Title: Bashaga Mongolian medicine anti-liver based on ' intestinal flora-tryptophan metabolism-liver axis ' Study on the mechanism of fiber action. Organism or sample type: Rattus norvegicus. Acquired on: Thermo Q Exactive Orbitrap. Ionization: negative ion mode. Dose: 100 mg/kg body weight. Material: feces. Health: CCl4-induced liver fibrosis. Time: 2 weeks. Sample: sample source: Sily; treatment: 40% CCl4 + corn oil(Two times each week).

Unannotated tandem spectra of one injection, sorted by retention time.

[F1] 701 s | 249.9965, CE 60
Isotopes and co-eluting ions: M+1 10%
61.9869, 100
99.9242, 18
92.6810, 11
217.6982, 11
165.4646, 11
80.4342, 11
85.4644, 11
198.7397, 10
171.5270, 10
92.3401, 10
84.8039, 10
84.2152, 9
54.4352, 9

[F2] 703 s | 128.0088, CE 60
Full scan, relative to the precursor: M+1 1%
99.9243, 100
101.0863, 85
76.0384, 76
58.0237, 65

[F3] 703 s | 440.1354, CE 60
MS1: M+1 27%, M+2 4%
116.9271, 100
99.9243, 77
115.9191, 17
61.9868, 4
100.9324, 4
117.9270, 4
138.0012, 3
172.8906, 2

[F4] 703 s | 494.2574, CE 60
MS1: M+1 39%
99.9242, 100
115.9193, 96
96.9584, 51
439.4837, 16
100.9324, 15
490.3342, 14
433.0084, 14
89.0888, 12
65.9039, 12

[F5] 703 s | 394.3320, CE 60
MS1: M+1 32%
130.0863, 100
87.9121, 56
188.8741, 56
278.9250, 52
61.9867, 50
246.2550, 46
146.1714, 45
177.0151, 44
189.0053, 41
60.0490, 36

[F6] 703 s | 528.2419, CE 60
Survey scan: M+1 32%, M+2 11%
115.9196, 100
99.9242, 72
100.9323, 17
96.9585, 16
450.2270, 9
225.2168, 9
444.4593, 9
185.9333, 8
83.0312, 7
51.9340, 6

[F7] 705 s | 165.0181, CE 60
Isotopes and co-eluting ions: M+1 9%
66.0081, 100
89.9245, 67
92.3445, 66
70.6553, 61
144.2935, 58
78.7148, 55

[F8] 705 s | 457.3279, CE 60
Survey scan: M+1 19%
61.9869, 100
316.1048, 9
394.1471, 7
60.9831, 7
71.9274, 6

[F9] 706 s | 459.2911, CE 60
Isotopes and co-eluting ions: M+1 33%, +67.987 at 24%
163.1119, 100
61.9868, 52
107.0489, 34
436.7342, 33
308.3123, 23

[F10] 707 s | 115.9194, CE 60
99.9243, 100
115.9193, 13
100.9245, 8

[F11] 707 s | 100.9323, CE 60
99.9244, 100
100.9245, 8
100.9322, 7
100.9595, 3

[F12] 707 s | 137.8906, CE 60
99.9243, 100
93.0330, 25
100.9244, 24
101.9224, 16
137.8905, 8
101.9285, 5

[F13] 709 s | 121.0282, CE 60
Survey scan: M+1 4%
61.9868, 100
59.5632, 19
58.1351, 18
53.1045, 14

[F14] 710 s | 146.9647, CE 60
61.9869, 100

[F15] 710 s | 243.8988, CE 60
61.9869, 100
89.9243, 2
119.9228, 2

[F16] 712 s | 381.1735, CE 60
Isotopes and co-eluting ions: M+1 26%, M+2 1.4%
116.9271, 100
99.9243, 96
115.9192, 16
117.9272, 5
85.9472, 3
88.8844, 3
100.9315, 3
195.9926, 3
71.0675, 3
100.9245, 3
97.0126, 3
90.9622, 3
51.9640, 2

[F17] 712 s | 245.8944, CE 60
61.9869, 100
121.9175, 2
63.9913, 1
83.0063, 1
72.9341, 1

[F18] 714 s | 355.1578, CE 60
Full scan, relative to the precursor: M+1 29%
116.9273, 100
99.9244, 83
61.9869, 28
115.9196, 13
336.0443, 12
81.9904, 12
77.8871, 11

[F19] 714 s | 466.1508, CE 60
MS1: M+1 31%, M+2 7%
116.9272, 100
99.9243, 85
115.9194, 26
96.9588, 26
61.9868, 9
100.9321, 5
100.9247, 4
79.9679, 3
79.9557, 2
358.4268, 2

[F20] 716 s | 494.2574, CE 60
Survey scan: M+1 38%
115.9191, 100
99.9245, 99
437.6861, 56
73.9199, 52

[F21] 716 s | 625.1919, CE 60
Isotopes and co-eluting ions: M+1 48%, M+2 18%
99.9243, 100
61.9868, 10
237.8419, 5
493.0912, 5
381.0660, 5
55.9084, 3

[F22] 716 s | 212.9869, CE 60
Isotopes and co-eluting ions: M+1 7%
61.9868, 100
199.0602, 19
128.0086, 15
73.0720, 13
67.0637, 12

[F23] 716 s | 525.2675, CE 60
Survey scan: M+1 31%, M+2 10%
115.9189, 100
61.9869, 36
96.9588, 23
99.9241, 22
100.9320, 18
79.9557, 14
140.9996, 12
376.0497, 12
359.1205, 12
270.7917, 10
107.1223, 10
55.9115, 9

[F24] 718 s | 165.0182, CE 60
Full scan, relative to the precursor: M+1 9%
89.9240, 100
66.0084, 75
162.1759, 68
57.0216, 51

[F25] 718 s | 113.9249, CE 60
97.9299, 100
113.9248, 21

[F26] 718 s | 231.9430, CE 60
61.9869, 100
134.8929, 1
90.9679, 1
130.1208, 1

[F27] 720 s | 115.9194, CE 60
99.9244, 100
115.9193, 14
100.9244, 9

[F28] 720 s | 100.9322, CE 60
99.9243, 100
100.9244, 8
100.9321, 8
100.9594, 2

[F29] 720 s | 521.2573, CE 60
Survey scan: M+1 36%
92.3431, 100
79.9557, 40
61.9867, 20
203.6141, 19
103.4290, 17
218.8508, 17
107.7382, 16
60.2449, 16
67.6669, 15

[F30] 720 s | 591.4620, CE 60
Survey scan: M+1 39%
305.8593, 100
61.9869, 100
471.7180, 97
78.9270, 89
268.7250, 77
73.0205, 76

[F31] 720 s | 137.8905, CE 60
99.9243, 100
100.9245, 45
93.0330, 20
101.9226, 17
137.8905, 8
101.9287, 6

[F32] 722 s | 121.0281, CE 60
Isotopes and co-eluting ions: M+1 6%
61.9868, 100
102.0663, 25
87.0786, 23
93.2394, 21
78.5592, 20

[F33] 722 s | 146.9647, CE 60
61.9869, 100

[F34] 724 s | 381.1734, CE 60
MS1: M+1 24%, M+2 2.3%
116.9271, 100
99.9243, 91
115.9191, 20
100.9246, 5
117.9272, 3
100.9312, 2
149.9345, 2
142.8762, 2
65.9901, 2
189.0296, 2

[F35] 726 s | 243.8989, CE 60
61.9869, 100
89.9242, 3
119.9221, 1

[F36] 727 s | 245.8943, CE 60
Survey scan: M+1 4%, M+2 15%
61.9869, 100
121.9175, 1

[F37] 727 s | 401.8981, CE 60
61.9869, 100
74.8976, 2
361.9101, 2
256.7607, 2

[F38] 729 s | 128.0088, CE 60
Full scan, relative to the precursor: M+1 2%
99.9241, 100
91.9753, 67

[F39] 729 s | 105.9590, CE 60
105.9589, 100
65.0128, 8
64.0052, 2
59.0747, 2

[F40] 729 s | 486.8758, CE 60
92.3435, 100
284.2734, 19
183.6836, 18
182.5120, 18
190.2930, 17
86.1166, 16
165.4932, 16
135.3468, 16
